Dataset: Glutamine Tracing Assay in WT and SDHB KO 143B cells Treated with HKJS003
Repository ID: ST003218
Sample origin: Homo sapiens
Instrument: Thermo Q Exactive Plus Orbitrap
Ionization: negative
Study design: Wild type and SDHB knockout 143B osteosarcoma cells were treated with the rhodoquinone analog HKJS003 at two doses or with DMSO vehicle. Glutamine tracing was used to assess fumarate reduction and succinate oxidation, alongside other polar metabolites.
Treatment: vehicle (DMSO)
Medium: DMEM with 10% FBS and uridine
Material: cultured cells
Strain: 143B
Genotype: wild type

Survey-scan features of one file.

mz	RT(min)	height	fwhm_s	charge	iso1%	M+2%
235.079	12.99	8.7e4	20	-	-	-
150.001	12.99	7.3e4	26	-	-	-
180.957	13.03	7.1e4	6	-	-	-
136.949	13.06	8.0e4	19	-	-	-
76.003	13.11	1.4e5	16	-	-	-
220.084	13.11	1.2e5	3	-	-	-
118.004	13.11	1.2e5	13	-	-	-
182.056	13.11	1.0e5	24	-	-	-
174.041	13.11	9.9e4	12	-	-	-
164.065	13.11	8.9e4	27	-	-	-
258.100	13.11	8.8e4	6	-	-	-
201.089	13.11	8.7e4	27	-	-	-
158.943	13.11	8.5e4	16	-	-	-
215.068	13.11	7.7e4	12	-	-	-
186.067	13.11	7.4e4	12	-	-	-
206.068	13.11	7.3e4	7	-	-	-
149.082	13.11	6.9e4	12	-	-	-
186.157	13.13	6.9e4	37	-	-	-
94.003	13.15	3.7e5	12	-	-	-
131.083	13.15	1.0e5	26	-	-	-
160.070	13.15	7.0e4	16	-	-	-
164.071	13.18	8.8e4	59	-	-	-
136.949	13.18	7.9e4	12	-	-	-
95.060	13.18	7.2e4	14	-	-	-
187.073	13.18	7.1e4	12	-	-	-
154.946	13.27	8.0e4	27	-	-	-
137.023	13.30	7.0e4	22	-	-	-
149.060	13.32	7.2e4	52	-	-	-
96.959	13.37	7.1e4	108	-	-	-
160.892	13.39	6.8e4	9	-	-	-
187.073	13.42	7.1e4	14	-	-	-
104.024	13.44	1.5e5	17	-	-	-
84.019	13.44	1.3e5	32	-	-	-
182.046	13.44	1.1e5	19	-	-	-
93.000	13.44	7.9e4	36	-	-	-
132.039	13.44	7.5e4	10	-	-	-
135.038	13.44	6.9e4	6	-	-	-
180.041	13.44	6.8e4	14	-	-	-
74.992	13.47	1.9e5	195	-	-	-
112.936	13.51	2.0e5	17	-	-	-
230.068	13.51	1.3e5	3	-	-	-
160.070	13.51	9.0e4	7	-	-	-
220.084	13.51	8.4e4	3	-	-	-
137.071	13.51	7.0e4	30	-	-	-
136.949	13.54	7.5e4	121	-	-	-
122.987	13.63	7.3e4	17	-	-	-
180.989	13.66	8.0e4	36	-	-	-
158.943	13.66	7.1e4	26	-	-	-
187.073	13.71	7.2e4	7	-	-	-
117.020	13.73	2.3e5	7	-	-	-
162.078	13.73	2.0e5	9	-	-	-
155.036	13.73	1.1e5	10	-	-	-
143.035	13.73	9.3e4	7	-	-	-
218.104	13.73	8.2e4	9	-	-	-
158.054	13.73	7.7e4	14	-	-	-
117.045	13.73	7.5e4	12	-	-	-
119.035	13.73	7.4e4	7	-	-	-
201.089	13.73	7.2e4	6	-	-	-
92.032	13.73	6.9e4	6	-	-	-
94.003	13.76	3.4e5	6	-	-	-
104.024	13.76	1.5e5	6	-	-	-
97.003	13.76	1.2e5	6	-	-	-
132.039	13.76	1.1e5	6	-	-	-
156.041	13.76	1.1e5	6	-	-	-
146.046	13.76	1.1e5	6	-	-	-
139.014	13.76	9.6e4	20	-	-	-
167.045	13.76	9.5e4	13	-	-	-
182.056	13.76	9.4e4	12	-	-	-
164.065	13.76	8.9e4	6	-	-	-
180.041	13.76	8.5e4	6	-	-	-
135.038	13.76	8.4e4	12	-	-	-
206.068	13.76	8.1e4	6	-	-	-
220.084	13.76	7.9e4	7	-	-	-
163.050	13.76	7.2e4	16	-	-	-
144.019	13.76	7.2e4	6	-	-	-
215.068	13.76	7.0e4	6	-	-	-
178.073	13.76	7.0e4	7	-	-	-
74.992	13.80	1.9e5	14	-	-	-
117.020	13.85	3.0e5	10	-	-	-
143.035	13.85	1.6e5	13	-	-	-
243.100	13.85	1.5e5	3	-	-	-
226.073	13.85	1.5e5	3	-	-	-
241.084	13.85	1.4e5	3	-	-	-
199.073	13.85	1.3e5	13	-	-	-
255.100	13.85	1.2e5	13	1	6	-
189.041	13.85	1.1e5	10	-	-	-
97.003	13.85	1.0e5	12	-	-	-
94.040	13.85	9.2e4	10	-	-	-
119.043	13.85	8.0e4	10	-	-	-
220.084	13.85	7.7e4	3	-	-	-
147.019	13.85	7.6e4	9	-	-	-
137.054	13.85	7.4e4	10	-	-	-
163.050	13.85	7.3e4	16	-	-	-
137.071	13.85	7.3e4	6	-	-	-
94.003	13.90	2.6e5	9	-	-	-
109.003	13.90	8.2e4	6	-	-	-
72.992	13.90	7.9e4	10	-	-	-
76.003	13.92	7.9e4	7	-	-	-
218.068	13.95	1.0e5	13	-	-	-
215.093	13.95	8.1e4	10	-	-	-
